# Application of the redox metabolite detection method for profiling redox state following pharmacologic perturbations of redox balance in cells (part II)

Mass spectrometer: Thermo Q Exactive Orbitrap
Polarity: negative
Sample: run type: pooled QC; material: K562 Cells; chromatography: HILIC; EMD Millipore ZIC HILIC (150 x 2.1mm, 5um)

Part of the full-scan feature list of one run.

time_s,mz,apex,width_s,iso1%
126,474.134,8.2e4,13,-
126,481.313,7.6e4,6,-
126,321.985,7.0e4,6,-
126,697.485,6.7e4,11,-
127,277.018,8.0e4,7,-
128,214.018,1.1e6,9,-
128,197.996,5.2e5,9,-
128,184.020,3.8e5,9,-
128,258.008,3.3e5,7,-
128,393.982,3.2e5,7,-
128,351.034,3.0e5,9,-
128,514.285,2.5e5,10,22
128,347.244,2.4e5,9,-
128,795.563,1.8e5,39,-
128,806.560,1.6e5,24,-
128,185.118,1.5e5,11,-
128,261.946,1.4e5,7,-
128,225.008,1.4e5,9,-
128,289.932,1.3e5,5,-
128,517.989,1.1e5,11,36
128,235.134,1.0e5,11,-
128,226.181,9.6e4,9,-
128,259.948,9.1e4,9,-
128,169.123,8.7e4,11,-
128,375.249,7.7e4,9,-
128,574.384,7.4e4,9,-
128,263.628,7.4e4,4,-
128,250.018,7.0e4,6,-
128,294.135,6.7e4,11,-
128,698.562,6.7e4,4,-
129,255.984,7.3e5,8,13
130,195.030,8.7e5,9,-
130,122.991,4.0e5,11,-
130,243.974,3.4e5,8,-
130,803.500,1.9e5,9,-
130,321.001,1.9e5,7,-
130,159.103,1.5e5,11,-
130,143.071,1.4e5,13,-
130,134.895,1.3e5,9,-
130,110.991,1.1e5,24,-
130,243.172,9.2e4,9,-
130,313.250,7.6e4,9,-
130,224.039,6.3e4,4,-
130,313.120,6.0e4,13,-
131,295.898,4.6e5,6,-
131,297.896,1.1e5,8,-
132,171.103,7.4e5,17,9
132,268.065,4.1e5,9,18
132,165.019,3.7e5,93,-
132,289.923,2.9e5,6,-
132,205.920,2.6e5,9,-
132,170.028,2.0e5,11,-
132,722.517,2.0e5,19,-
132,349.087,1.7e5,9,-
132,238.067,1.4e5,6,-
132,117.929,1.3e5,19,-
132,281.060,1.2e5,6,-
132,228.161,1.1e5,8,-
132,521.994,9.7e4,6,-
132,293.918,9.2e4,4,-
132,241.108,8.2e4,9,-
132,99.009,7.8e4,9,-
132,165.056,7.4e4,9,-
132,221.155,6.8e4,9,-
133,275.964,6.1e5,13,-
133,291.921,3.0e5,6,-
133,247.930,8.1e4,4,-
134,350.119,7.9e5,6,16
134,254.698,5.5e5,6,26
134,185.987,4.1e5,15,-
134,464.302,4.1e5,5,18
134,372.157,2.9e5,8,22
134,157.087,2.7e5,13,-
134,203.922,2.2e5,9,-
134,429.629,2.2e5,6,42
134,154.087,1.9e5,17,-
134,183.103,1.7e5,13,-
134,378.242,1.6e5,13,26
134,561.971,1.5e5,8,11
134,272.141,1.4e5,6,-
134,557.082,1.4e5,6,-
134,780.580,1.3e5,35,-
134,273.171,1.3e5,6,-
134,231.124,1.3e5,8,-
134,700.504,1.3e5,24,-
134,318.986,1.2e5,6,-
134,224.020,1.1e5,5,-
134,805.584,1.1e5,26,-
134,220.147,9.9e4,12,-
134,315.182,8.4e4,5,-
134,301.158,8.1e4,5,-
134,199.098,7.4e4,11,-
134,344.036,6.7e4,14,-
134,243.114,6.4e4,10,-
134,513.994,6.4e4,9,-
134,768.535,6.2e4,9,-
134,277.960,6.1e4,8,-
134,240.584,5.8e4,6,-
136,245.130,6.4e5,5,14
136,499.954,2.2e5,17,28
136,238.128,1.6e5,16,-
136,408.124,9.1e4,6,-
136,464.187,6.1e4,6,-
136,545.974,5.8e4,9,-
137,236.093,6.8e5,6,11
137,174.056,3.5e5,11,-
137,236.039,1.7e5,5,-
137,260.114,1.4e5,4,-
137,381.125,1.3e5,8,11
137,548.147,1.2e5,5,-
137,875.627,1.0e5,24,-
137,273.126,9.8e4,8,-
137,241.145,8.9e4,11,-
137,169.087,8.6e4,35,-
137,501.666,8.6e4,9,49
137,302.991,7.4e4,6,-
137,509.146,7.3e4,6,-
137,531.086,7.1e4,6,-
137,94.068,7.1e4,13,-
137,226.995,7.0e4,4,-
137,438.992,7.0e4,6,-
137,331.188,6.5e4,4,-
137,276.968,6.4e4,6,-
137,130.051,6.3e4,9,-
137,167.058,6.1e4,11,-
137,261.107,5.8e4,4,-
138,452.096,5.0e5,10,16
138,503.982,1.2e5,12,-
138,309.102,9.0e4,9,-
139,236.002,6.5e5,11,10
139,192.013,5.0e5,13,-
139,129.061,3.7e5,15,-
139,129.060,3.4e5,13,-
139,169.098,2.9e5,88,-
139,279.992,2.9e5,11,14
139,197.012,2.4e5,11,-
139,206.004,2.3e5,13,-
139,239.056,2.2e5,11,16
139,129.062,1.5e5,15,-
139,185.112,1.2e5,82,-
139,184.098,1.1e5,22,-
139,138.056,9.7e4,11,-
139,248.973,7.2e4,6,-
139,515.982,7.2e4,6,-
139,336.996,6.9e4,8,-
141,141.983,8.2e5,13,-
141,143.980,3.1e5,11,-
141,277.029,1.3e5,12,26
141,156.983,9.2e4,11,-
141,238.109,7.6e4,15,-
141,749.539,7.2e4,9,-
141,261.134,6.7e4,24,-
141,191.020,6.1e4,13,-
141,128.072,6.0e4,19,-
143,126.996,1.9e5,9,-
143,135.057,1.9e5,17,-
143,209.990,9.3e4,13,-
143,239.968,7.8e4,8,-
143,423.966,7.0e4,13,-
145,138.015,1.7e5,13,-
145,213.964,1.3e5,9,-
145,149.992,9.8e4,65,-
145,445.948,7.4e4,7,-
145,124.994,6.9e4,11,-
145,112.986,6.0e4,24,-
145,395.969,6.0e4,11,-
147,93.035,1.6e5,84,-
147,203.002,1.4e5,9,-
147,297.244,9.3e4,16,-
147,170.008,7.2e4,17,-
147,130.051,7.0e4,13,-
147,904.558,6.9e4,11,-
147,105.022,6.9e4,11,-
147,843.565,6.8e4,11,-
147,746.517,6.5e4,13,-
147,105.936,6.5e4,17,-
149,235.171,1.5e5,70,-
149,116.960,1.2e5,67,-
149,135.945,7.6e4,56,-
152,172.992,8.0e5,11,-
152,151.040,6.0e5,13,10
152,195.066,3.7e5,13,-
152,149.000,2.9e5,13,-
152,180.996,1.6e5,65,-
152,136.017,1.4e5,11,-
152,168.082,1.3e5,88,-
152,71.014,8.8e4,45,-
152,125.024,8.4e4,13,-
152,137.025,7.6e4,17,-
152,94.993,7.4e4,56,-
152,701.536,7.1e4,19,-
152,143.916,6.0e4,11,-
153,225.077,7.3e4,17,-
154,171.012,2.9e5,11,-
154,206.082,2.7e5,22,-
154,178.984,2.4e5,15,-
154,182.082,1.2e5,17,-
154,167.058,9.5e4,19,-
154,834.589,8.2e4,13,-
154,745.562,7.5e4,13,-
